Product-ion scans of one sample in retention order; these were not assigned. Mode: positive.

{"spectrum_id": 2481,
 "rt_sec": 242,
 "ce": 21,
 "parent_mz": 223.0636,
 "peaks": [[50.010,2],[149.023,4],[154.989,2],[190.924,2],[193.906,2],[207.032,4],[223.064,100]]}

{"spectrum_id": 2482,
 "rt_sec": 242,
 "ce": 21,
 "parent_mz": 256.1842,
 "peaks": [[88.076,5],[194.009,9],[256.184,100]]}

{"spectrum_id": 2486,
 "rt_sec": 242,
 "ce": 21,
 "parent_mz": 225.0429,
 "peaks": [[100.112,37],[102.128,100],[160.908,20],[182.221,19],[225.043,52]]}

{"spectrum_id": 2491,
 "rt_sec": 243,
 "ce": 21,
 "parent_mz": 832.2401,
 "peaks": [[100.901,5],[149.045,8],[182.162,5],[221.084,10],[239.095,8],[281.052,7],[299.062,24],[355.070,55],[376.401,5],[415.036,16],[571.519,6],[581.058,5],[716.572,5],[832.242,100]]}

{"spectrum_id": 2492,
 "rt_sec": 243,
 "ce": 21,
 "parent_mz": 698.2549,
 "peaks": [[203.085,100],[221.085,38],[239.095,24],[295.103,32],[299.062,24],[369.123,26],[698.256,81]]}

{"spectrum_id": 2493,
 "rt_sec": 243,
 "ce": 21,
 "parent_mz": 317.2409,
 "peaks": [[102.128,100],[240.100,36],[267.325,36],[299.163,53]]}

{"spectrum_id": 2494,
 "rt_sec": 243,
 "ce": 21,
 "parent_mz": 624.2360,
 "peaks": [[86.053,29],[107.867,33],[149.983,30],[221.084,51],[289.040,30],[295.103,71],[402.921,29],[409.488,30],[624.236,100]]}

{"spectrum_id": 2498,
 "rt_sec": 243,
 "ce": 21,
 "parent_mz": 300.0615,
 "peaks": [[78.933,26],[194.010,76],[282.280,100],[300.062,72]]}

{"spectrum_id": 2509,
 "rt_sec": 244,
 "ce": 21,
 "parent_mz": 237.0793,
 "peaks": [[60.983,3],[131.085,100],[203.085,28],[222.140,5],[237.079,71]]}

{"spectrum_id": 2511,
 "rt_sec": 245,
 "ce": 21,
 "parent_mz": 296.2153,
 "peaks": [[66.024,4],[90.977,8],[92.992,4],[122.928,5],[125.107,21],[207.186,46],[281.051,25],[296.215,100]]}

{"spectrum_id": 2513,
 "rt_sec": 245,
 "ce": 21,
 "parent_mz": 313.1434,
 "peaks": [[88.043,6],[91.054,11],[162.127,5],[203.086,35],[205.256,7],[272.236,5],[281.052,33],[297.047,9],[299.061,100],[309.099,6]]}

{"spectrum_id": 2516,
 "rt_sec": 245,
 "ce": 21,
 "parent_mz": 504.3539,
 "peaks": [[54.069,19],[76.929,18],[102.128,63],[108.959,18],[126.160,15],[140.842,18],[203.085,100],[308.379,18],[347.659,19],[363.281,28],[364.185,21],[374.728,18],[457.206,18],[496.996,20]]}

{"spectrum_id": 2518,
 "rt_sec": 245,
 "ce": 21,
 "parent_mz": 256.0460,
 "peaks": [[88.076,33],[194.009,74],[256.046,100]]}

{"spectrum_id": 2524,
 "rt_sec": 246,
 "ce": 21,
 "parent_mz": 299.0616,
 "peaks": [[69.015,5],[69.926,5],[103.946,5],[125.915,5],[164.859,5],[281.051,27],[281.782,5],[283.048,34],[299.062,100]]}

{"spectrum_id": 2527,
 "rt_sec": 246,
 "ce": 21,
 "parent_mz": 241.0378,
 "peaks": [[102.127,66],[107.932,47],[125.078,47],[191.179,74],[202.016,46],[209.190,78],[219.061,46],[241.037,100]]}

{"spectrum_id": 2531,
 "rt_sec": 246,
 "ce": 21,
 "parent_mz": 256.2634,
 "peaks": [[194.009,1],[256.263,100]]}

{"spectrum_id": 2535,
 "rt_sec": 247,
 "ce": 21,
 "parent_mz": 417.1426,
 "peaks": [[51.924,4],[135.038,4],[136.040,5],[188.079,5],[196.911,5],[276.986,26],[291.002,100],[309.013,6],[339.108,5],[344.260,5],[351.770,4],[417.143,52]]}

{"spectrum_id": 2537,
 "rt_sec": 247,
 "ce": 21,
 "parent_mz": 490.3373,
 "peaks": [[55.326,100],[57.062,93],[58.186,77],[68.653,94],[73.488,86],[90.737,86],[114.274,95],[153.656,92],[154.876,72],[205.817,82]]}

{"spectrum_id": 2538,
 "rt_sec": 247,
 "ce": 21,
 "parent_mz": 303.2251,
 "peaks": [[102.128,55],[121.090,19],[202.066,30],[203.086,100],[285.298,19],[299.989,19]]}

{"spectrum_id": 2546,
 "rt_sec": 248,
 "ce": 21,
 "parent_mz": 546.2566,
 "peaks": [[91.890,3],[101.890,3],[129.059,3],[167.980,5],[184.073,10],[185.077,4],[185.990,3],[207.999,3],[425.260,3],[433.204,3],[436.185,3],[438.889,3],[485.205,3],[546.256,100]]}

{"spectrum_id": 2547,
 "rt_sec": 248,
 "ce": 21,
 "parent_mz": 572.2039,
 "peaks": [[103.980,76],[194.183,81],[236.819,89],[258.091,100],[335.410,80],[366.964,88],[379.000,90],[468.542,83],[542.176,89]]}

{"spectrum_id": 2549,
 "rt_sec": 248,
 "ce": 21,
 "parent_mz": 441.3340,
 "peaks": [[129.021,12],[138.009,12],[170.923,12],[196.252,12],[202.191,11],[261.995,12],[439.286,13],[441.333,100]]}

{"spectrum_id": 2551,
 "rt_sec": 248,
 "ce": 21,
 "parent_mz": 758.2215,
 "peaks": [[149.045,8],[167.055,7],[221.084,9],[225.043,6],[239.095,9],[281.051,10],[299.062,33],[341.019,6],[355.070,13],[359.028,21],[415.036,11],[429.088,13],[503.107,13],[758.221,100]]}

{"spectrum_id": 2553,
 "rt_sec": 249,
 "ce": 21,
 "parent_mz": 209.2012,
 "peaks": [[62.939,1],[112.902,1],[149.023,2],[209.201,100]]}

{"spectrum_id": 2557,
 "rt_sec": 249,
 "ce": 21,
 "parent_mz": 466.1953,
 "peaks": [[98.933,18],[146.995,18],[203.086,100],[224.983,17],[325.274,24],[419.952,19]]}

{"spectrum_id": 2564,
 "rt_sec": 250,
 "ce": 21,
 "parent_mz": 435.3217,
 "peaks": [[53.191,83],[99.761,98],[163.789,95],[210.140,97],[224.611,85],[384.341,100]]}

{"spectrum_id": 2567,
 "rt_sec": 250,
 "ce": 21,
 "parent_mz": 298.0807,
 "peaks": [[57.941,10],[65.913,11],[81.052,10],[84.923,9],[95.886,10],[282.052,100],[298.083,53]]}

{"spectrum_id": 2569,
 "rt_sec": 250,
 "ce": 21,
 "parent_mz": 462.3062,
 "peaks": [[58.124,41],[60.081,100],[72.176,48],[78.939,38],[117.446,46],[161.361,40],[278.086,46]]}

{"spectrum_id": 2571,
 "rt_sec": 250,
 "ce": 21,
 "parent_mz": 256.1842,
 "peaks": [[88.076,5],[194.009,11],[256.184,100]]}

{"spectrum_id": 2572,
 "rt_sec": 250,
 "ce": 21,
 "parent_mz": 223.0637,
 "peaks": [[52.981,2],[104.119,2],[149.023,3],[152.846,2],[204.887,2],[207.032,8],[209.011,2],[223.064,100]]}

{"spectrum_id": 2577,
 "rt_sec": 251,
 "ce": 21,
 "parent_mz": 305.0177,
 "peaks": [[122.870,38],[194.844,32],[214.916,38],[291.002,100],[302.004,44],[305.018,81]]}

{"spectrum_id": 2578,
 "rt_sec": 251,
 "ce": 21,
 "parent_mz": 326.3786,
 "peaks": [[76.023,8],[80.948,11],[86.873,8],[112.958,9],[121.960,9],[326.378,100]]}

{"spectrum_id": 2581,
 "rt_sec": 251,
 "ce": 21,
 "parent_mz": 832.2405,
 "peaks": [[189.225,6],[221.084,12],[239.095,12],[281.051,12],[283.997,6],[299.063,14],[355.070,59],[359.029,14],[377.333,5],[429.090,7],[454.547,5],[653.673,7],[693.707,6],[832.239,100]]}

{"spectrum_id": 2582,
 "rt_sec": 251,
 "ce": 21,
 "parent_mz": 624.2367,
 "peaks": [[88.947,49],[205.080,54],[221.086,60],[295.104,67],[459.393,57],[624.235,100]]}

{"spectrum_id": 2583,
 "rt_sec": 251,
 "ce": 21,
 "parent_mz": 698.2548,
 "peaks": [[76.078,19],[112.917,20],[221.085,26],[225.043,20],[239.095,35],[261.081,18],[275.799,18],[295.104,21],[299.062,21],[369.122,32],[490.457,19],[562.232,22],[588.597,19],[698.258,100]]}

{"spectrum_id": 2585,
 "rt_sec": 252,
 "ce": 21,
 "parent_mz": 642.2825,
 "peaks": [[73.095,61],[84.904,56],[86.000,60],[88.112,70],[163.917,60],[202.066,100],[237.231,62],[255.061,58],[423.493,64],[547.365,61],[556.535,59]]}

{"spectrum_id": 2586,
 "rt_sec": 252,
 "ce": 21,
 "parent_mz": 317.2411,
 "peaks": [[58.902,23],[102.128,100],[118.155,23],[235.735,23],[299.161,44]]}

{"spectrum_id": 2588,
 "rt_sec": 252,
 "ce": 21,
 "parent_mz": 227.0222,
 "peaks": [[90.977,100],[145.947,40],[182.854,39]]}

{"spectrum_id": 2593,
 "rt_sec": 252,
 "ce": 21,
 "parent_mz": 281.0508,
 "peaks": [[78.917,4],[281.051,100]]}

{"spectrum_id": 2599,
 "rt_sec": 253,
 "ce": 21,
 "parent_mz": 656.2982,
 "peaks": [[100.988,96],[126.937,86],[132.117,90],[171.006,92],[266.075,83],[285.072,100],[426.318,88],[563.121,98]]}

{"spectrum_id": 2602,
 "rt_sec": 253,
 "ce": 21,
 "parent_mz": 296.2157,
 "peaks": [[54.896,4],[58.000,3],[90.977,4],[111.090,3],[112.993,3],[125.107,18],[195.974,3],[203.086,20],[207.185,40],[281.051,34],[296.215,100]]}

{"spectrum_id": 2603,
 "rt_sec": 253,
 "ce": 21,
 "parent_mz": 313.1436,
 "peaks": [[83.016,7],[91.054,10],[117.941,7],[163.034,6],[281.051,40],[297.046,14],[299.062,100],[310.089,7]]}

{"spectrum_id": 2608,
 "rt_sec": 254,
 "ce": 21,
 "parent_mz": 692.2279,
 "peaks": [[157.947,98],[316.684,100],[352.298,87],[442.959,98],[668.416,94]]}

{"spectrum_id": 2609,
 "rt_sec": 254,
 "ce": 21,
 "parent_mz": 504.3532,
 "peaks": [[65.081,25],[80.921,25],[88.880,23],[102.128,100],[107.048,26],[145.100,25],[175.931,24],[203.177,23],[204.183,23],[261.043,23],[301.145,26],[309.132,29],[363.281,98],[504.349,29]]}

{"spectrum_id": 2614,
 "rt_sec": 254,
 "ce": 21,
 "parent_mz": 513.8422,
 "peaks": [[153.912,18],[184.074,100],[298.244,24],[320.974,19]]}

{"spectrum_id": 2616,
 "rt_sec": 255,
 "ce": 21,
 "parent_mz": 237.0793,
 "peaks": [[107.086,5],[131.086,100],[203.085,23],[222.140,11],[237.079,62]]}

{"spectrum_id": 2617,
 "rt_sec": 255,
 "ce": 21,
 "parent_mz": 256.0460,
 "peaks": [[88.076,31],[194.009,83],[256.046,100]]}

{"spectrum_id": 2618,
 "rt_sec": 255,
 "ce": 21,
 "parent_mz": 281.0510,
 "peaks": [[58.926,73],[90.977,100],[182.066,84],[232.999,81]]}

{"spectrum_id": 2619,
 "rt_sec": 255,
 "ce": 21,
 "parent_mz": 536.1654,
 "peaks": [[299.062,35],[346.960,25],[354.303,29],[536.164,100]]}

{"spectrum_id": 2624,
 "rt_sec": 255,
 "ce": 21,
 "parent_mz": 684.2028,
 "peaks": [[73.047,5],[149.045,4],[210.110,4],[221.084,13],[225.043,7],[239.096,8],[299.061,6],[341.017,11],[355.070,16],[359.028,28],[429.088,34],[642.741,4],[677.618,4],[684.202,100]]}

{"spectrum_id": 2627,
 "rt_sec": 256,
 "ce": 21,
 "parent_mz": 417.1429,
 "peaks": [[56.070,15],[104.993,13],[179.852,15],[276.986,28],[291.002,100],[330.662,16],[417.143,59]]}

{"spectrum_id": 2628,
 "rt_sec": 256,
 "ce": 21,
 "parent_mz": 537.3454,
 "peaks": [[146.843,10],[184.073,100],[217.834,9],[220.272,12],[339.982,9],[537.346,51]]}

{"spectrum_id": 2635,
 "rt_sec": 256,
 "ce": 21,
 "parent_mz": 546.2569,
 "peaks": [[103.944,2],[167.980,4],[184.073,9],[185.076,4],[185.990,2],[207.998,4],[241.852,2],[339.288,2],[401.358,2],[485.205,4],[503.214,2],[546.255,100]]}

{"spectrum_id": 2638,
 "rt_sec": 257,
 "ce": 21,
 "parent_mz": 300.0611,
 "peaks": [[145.949,16],[159.010,14],[183.162,18],[194.010,57],[282.052,37],[282.278,30],[300.063,100]]}

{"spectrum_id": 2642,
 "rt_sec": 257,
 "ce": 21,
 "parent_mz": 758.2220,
 "peaks": [[149.045,7],[221.084,10],[225.042,4],[239.095,5],[281.051,17],[299.062,26],[341.018,7],[355.070,12],[359.028,16],[415.037,12],[429.090,12],[503.107,13],[586.317,3],[758.222,100]]}

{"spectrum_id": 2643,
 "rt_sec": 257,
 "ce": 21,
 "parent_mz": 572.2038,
 "peaks": [[75.109,39],[84.868,42],[114.949,45],[184.073,100],[234.027,36],[346.974,52],[449.079,45],[547.556,35]]}

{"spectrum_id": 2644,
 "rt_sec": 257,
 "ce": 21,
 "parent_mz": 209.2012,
 "peaks": [[119.878,1],[144.896,1],[149.023,2],[164.136,1],[203.086,5],[209.201,100]]}

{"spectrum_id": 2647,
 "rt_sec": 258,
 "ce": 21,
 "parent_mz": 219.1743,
 "peaks": [[159.816,3],[203.085,14],[219.174,100]]}

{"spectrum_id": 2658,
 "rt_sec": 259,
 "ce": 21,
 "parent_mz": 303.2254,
 "peaks": [[65.858,39],[102.128,100],[138.588,36],[240.632,33]]}

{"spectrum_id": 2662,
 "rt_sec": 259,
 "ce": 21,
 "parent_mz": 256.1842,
 "peaks": [[88.076,7],[194.009,12],[256.184,100]]}

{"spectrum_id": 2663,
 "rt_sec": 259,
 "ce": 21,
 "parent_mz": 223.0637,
 "peaks": [[53.991,2],[100.119,2],[149.023,3],[153.970,2],[154.123,2],[176.997,2],[203.085,9],[206.949,2],[207.032,9],[209.011,4],[223.064,100]]}

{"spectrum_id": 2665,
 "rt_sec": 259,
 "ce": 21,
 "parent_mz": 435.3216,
 "peaks": [[59.918,86],[69.076,85],[78.970,78],[142.959,89],[149.956,83],[195.167,100]]}

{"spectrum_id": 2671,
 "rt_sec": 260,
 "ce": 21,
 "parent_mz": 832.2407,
 "peaks": [[121.030,5],[124.846,5],[149.045,7],[167.055,6],[203.085,29],[239.095,20],[281.050,8],[299.062,22],[355.070,59],[359.028,10],[415.036,11],[429.087,10],[672.827,6],[832.239,100]]}

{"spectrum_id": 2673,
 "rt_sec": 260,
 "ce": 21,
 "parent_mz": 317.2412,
 "peaks": [[54.046,26],[102.128,100],[106.932,25],[164.137,26],[299.163,46]]}

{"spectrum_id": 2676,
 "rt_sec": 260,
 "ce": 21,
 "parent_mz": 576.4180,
 "peaks": [[64.038,21],[102.128,100],[128.867,19],[197.979,18],[450.968,19],[459.132,20],[576.412,40]]}

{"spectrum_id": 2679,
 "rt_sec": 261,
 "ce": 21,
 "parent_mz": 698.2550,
 "peaks": [[89.108,15],[182.203,14],[221.084,22],[225.043,19],[239.095,29],[245.115,17],[274.226,18],[369.122,28],[386.122,16],[415.382,18],[469.994,17],[495.601,15],[698.254,100]]}

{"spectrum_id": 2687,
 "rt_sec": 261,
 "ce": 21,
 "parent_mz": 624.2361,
 "peaks": [[138.847,59],[221.085,98],[239.095,86],[280.868,61],[291.298,60],[291.827,56],[295.103,74],[624.235,100]]}

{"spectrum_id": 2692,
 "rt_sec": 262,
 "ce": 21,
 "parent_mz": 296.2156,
 "peaks": [[64.983,2],[73.963,2],[94.907,2],[122.111,2],[125.107,21],[150.840,2],[207.186,43],[254.007,2],[281.051,31],[296.216,100]]}

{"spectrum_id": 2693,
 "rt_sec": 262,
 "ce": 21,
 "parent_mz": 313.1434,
 "peaks": [[51.061,4],[91.054,6],[149.023,5],[281.051,41],[297.045,9],[299.062,100]]}

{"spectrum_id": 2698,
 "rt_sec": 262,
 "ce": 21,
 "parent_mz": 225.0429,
 "peaks": [[88.112,14],[100.112,100],[102.128,67],[108.106,11],[225.043,45]]}

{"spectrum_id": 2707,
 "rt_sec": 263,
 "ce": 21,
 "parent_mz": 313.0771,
 "peaks": [[71.086,4],[97.101,4],[129.863,4],[161.076,4],[281.051,29],[297.046,15],[299.040,5],[299.062,100]]}

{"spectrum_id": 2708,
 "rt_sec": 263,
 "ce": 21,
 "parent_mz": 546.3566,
 "peaks": [[119.988,4],[167.980,8],[184.073,100],[202.124,4],[205.916,4],[271.143,4],[271.161,6],[480.798,4],[485.203,9],[487.562,5],[497.557,4],[503.214,8],[524.729,5],[546.353,69]]}

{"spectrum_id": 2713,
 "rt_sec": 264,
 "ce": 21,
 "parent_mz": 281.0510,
 "peaks": [[75.880,3],[132.155,3],[252.296,3],[281.051,100]]}

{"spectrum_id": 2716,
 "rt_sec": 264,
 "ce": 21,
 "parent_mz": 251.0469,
 "peaks": [[98.984,11],[217.898,4],[223.075,6],[251.047,100]]}

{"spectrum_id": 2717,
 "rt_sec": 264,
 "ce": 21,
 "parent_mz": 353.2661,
 "peaks": [[80.948,18],[84.087,8],[110.145,9],[139.953,8],[159.014,7],[188.830,8],[324.121,8],[353.267,100]]}

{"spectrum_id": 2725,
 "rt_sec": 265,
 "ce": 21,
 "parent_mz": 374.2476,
 "peaks": [[75.905,80],[107.967,100],[152.197,84],[203.068,86]]}

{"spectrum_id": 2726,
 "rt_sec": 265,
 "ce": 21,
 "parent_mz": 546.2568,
 "peaks": [[95.127,4],[167.980,4],[184.073,100],[203.086,18],[207.999,4],[280.306,4],[316.109,4],[370.759,4],[424.732,4],[485.204,6],[528.338,5],[546.255,92]]}

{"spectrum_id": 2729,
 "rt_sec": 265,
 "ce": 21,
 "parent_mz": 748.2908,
 "peaks": [[88.112,100],[94.959,30],[165.035,31],[282.998,36],[350.873,33],[483.894,33],[507.888,35],[529.114,33]]}

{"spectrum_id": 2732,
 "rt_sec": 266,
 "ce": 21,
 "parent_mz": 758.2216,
 "peaks": [[149.045,10],[221.085,12],[225.043,6],[239.095,6],[281.051,15],[299.062,33],[341.017,8],[355.070,13],[359.030,14],[383.171,3],[415.038,17],[429.088,12],[503.107,11],[758.221,100]]}

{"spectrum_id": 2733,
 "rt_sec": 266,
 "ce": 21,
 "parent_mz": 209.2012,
 "peaks": [[79.887,1],[149.023,3],[209.201,100]]}

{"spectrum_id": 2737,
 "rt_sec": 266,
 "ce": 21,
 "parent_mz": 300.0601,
 "peaks": [[98.113,12],[154.155,14],[163.872,13],[163.958,14],[194.009,49],[199.125,12],[225.887,13],[234.764,12],[245.093,16],[270.881,13],[282.050,30],[284.049,15],[286.939,13],[300.063,100]]}

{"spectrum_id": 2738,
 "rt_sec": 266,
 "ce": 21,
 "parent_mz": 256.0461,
 "peaks": [[194.009,70],[256.046,100]]}

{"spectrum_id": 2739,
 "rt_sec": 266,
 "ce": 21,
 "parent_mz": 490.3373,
 "peaks": [[88.112,100],[100.112,70],[125.004,49],[125.868,45],[174.956,43],[288.142,52],[304.860,47],[351.003,46],[402.319,55],[490.342,57]]}

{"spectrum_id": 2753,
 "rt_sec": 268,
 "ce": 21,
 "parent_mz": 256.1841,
 "peaks": [[88.076,6],[194.009,11],[256.184,100]]}

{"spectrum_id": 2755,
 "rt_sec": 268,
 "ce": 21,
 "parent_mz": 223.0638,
 "peaks": [[58.918,2],[64.974,2],[149.023,6],[164.920,2],[205.122,2],[207.033,7],[223.064,100]]}

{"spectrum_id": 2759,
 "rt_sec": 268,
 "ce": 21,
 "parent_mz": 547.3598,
 "peaks": [[184.073,100],[185.077,13],[203.085,52],[213.177,8],[235.257,9],[547.358,73]]}

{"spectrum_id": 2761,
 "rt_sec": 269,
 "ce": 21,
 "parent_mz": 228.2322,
 "peaks": [[168.175,3],[228.232,100]]}

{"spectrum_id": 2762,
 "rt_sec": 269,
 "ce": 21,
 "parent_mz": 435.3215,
 "peaks": [[52.056,86],[77.968,87],[98.951,100],[136.044,94],[228.066,93]]}

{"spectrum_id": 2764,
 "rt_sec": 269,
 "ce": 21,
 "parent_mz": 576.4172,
 "peaks": [[102.128,100],[130.856,10],[191.063,11],[203.071,11],[208.855,11],[222.049,12],[494.573,12],[576.417,26]]}

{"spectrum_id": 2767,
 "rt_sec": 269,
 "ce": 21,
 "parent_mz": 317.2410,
 "peaks": [[66.978,19],[98.086,20],[102.128,100],[131.932,20],[255.855,22],[299.162,21]]}

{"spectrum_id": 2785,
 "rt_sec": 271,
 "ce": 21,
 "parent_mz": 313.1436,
 "peaks": [[60.957,4],[91.054,5],[149.023,5],[153.097,5],[203.988,4],[256.125,4],[281.051,47],[282.916,4],[297.046,11],[299.062,100]]}

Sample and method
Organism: Homo sapiens; human cytomegalovirus
MS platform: Thermo Orbitrap Exploris 240
Preparation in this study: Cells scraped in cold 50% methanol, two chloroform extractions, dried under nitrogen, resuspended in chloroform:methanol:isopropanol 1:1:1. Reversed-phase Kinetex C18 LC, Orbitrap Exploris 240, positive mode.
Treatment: HCMV infection with vehicle (water)
Time: 72 hours post infection
Strain: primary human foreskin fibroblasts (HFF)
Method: positive mode, reversed phase C18
Material: cultured primary fibroblast cells
Study: Measuring PC lipids in HCMV infected fibroblasts treated with phosphonoacetic acid (PAA).
